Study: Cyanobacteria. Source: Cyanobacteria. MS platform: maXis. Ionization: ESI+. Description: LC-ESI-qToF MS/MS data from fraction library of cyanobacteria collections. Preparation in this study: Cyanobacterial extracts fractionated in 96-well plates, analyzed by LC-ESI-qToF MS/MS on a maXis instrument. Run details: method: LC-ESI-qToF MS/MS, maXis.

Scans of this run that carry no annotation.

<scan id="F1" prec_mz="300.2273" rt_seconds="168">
<MZ>162.9745 179.1152 180.9845 203.1789 204.1133 209.1512 213.9154 221.1119 223.0970 225.1461 235.1647 278.0891 283.1758 285.1784</MZ>
<ab>717 600 729 658 658 647 611 905 670 588 999 623 964 611</ab>
</scan>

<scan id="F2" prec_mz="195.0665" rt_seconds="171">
<MZ>123.0486 123.0773 123.1171 133.1054 138.0947 149.1255 151.1097 152.1150 155.0673 161.0671 164.0230 165.0927 177.0554 179.1060</MZ>
<ab>292 271 265 265 260 271 469 271 292 292 265 265 260 999</ab>
</scan>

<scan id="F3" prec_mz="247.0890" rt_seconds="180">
<MZ>107.0505 109.1013 130.0964 132.9676 136.9767 161.0958 171.1348 173.0963 177.0888 185.0701 191.1077 205.1204 207.0783 245.1008</MZ>
<ab>239 239 306 272 244 249 239 244 253 282 578 999 287 459</ab>
</scan>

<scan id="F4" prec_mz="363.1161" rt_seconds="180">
<MZ>146.1127 158.9650 161.1050 193.1209 194.1244 196.1100 237.0779 240.1398 248.1782 297.0665 302.1345 355.0657 361.1614 361.1998</MZ>
<ab>79 74 91 999 210 121 92 91 94 97 89 80 312 115</ab>
</scan>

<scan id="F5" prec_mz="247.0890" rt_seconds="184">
<MZ>113.0987 126.9803 142.0278 150.0966 173.0949 186.0610 186.9770 187.1321 191.1067 211.9405 214.9936 217.0265 219.1720 245.1147</MZ>
<ab>243 271 271 252 406 266 285 243 527 275 271 271 280 999</ab>
</scan>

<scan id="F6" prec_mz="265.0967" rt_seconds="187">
<MZ>123.0044 135.0803 137.0582 147.0475 151.0760 203.1042 213.0199 220.0599 244.0910 244.1346 245.1568 247.1352 263.1266 263.1629</MZ>
<ab>206 206 318 217 206 682 203 210 224 206 206 335 999 297</ab>
</scan>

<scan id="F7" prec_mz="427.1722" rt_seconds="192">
<MZ>165.1259 203.1032 247.1306 248.1340 265.1442 387.1593</MZ>
<ab>43 143 999 172 58 44</ab>
</scan>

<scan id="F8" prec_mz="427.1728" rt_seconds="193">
<MZ>153.1302 203.1030 207.1344 245.1149 247.1302 248.1316 249.1158 425.2413</MZ>
<ab>44 204 57 59 999 174 53 50</ab>
</scan>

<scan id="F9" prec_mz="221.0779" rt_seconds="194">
<MZ>109.0987 121.1016 143.9985 159.1164 162.9999 163.1107 179.0593 180.1348 183.1382 191.0016 203.1039 204.1092 209.1108 213.0547</MZ>
<ab>71 77 73 84 76 94 94 140 92 115 999 85 77 81</ab>
</scan>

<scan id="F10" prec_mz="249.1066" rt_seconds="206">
<MZ>110.1007 122.0636 146.1021 147.1176 153.0563 177.0885 179.0705 191.1149 207.0064 207.1379 211.0692 247.1004 247.1307 247.1729</MZ>
<ab>168 141 138 156 138 193 241 156 138 615 161 138 999 281</ab>
</scan>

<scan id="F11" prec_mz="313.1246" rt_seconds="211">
<MZ>109.0695 171.0757 171.1148 192.9703 199.1088 215.1103 219.0910 232.9588 233.0166 233.1411 234.0993 235.1297 273.1034 311.1629</MZ>
<ab>347 382 520 361 382 375 354 444 423 382 388 326 423 999</ab>
</scan>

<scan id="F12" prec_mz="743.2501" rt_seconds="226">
<MZ>109.1026 219.1363 234.1904 268.9617 327.1646 329.1655 437.1917 438.1953 439.1963 461.8487 505.2238 557.3137 667.0911 739.3865</MZ>
<ab>65 57 52 67 56 53 999 418 153 57 52 53 56 72</ab>
</scan>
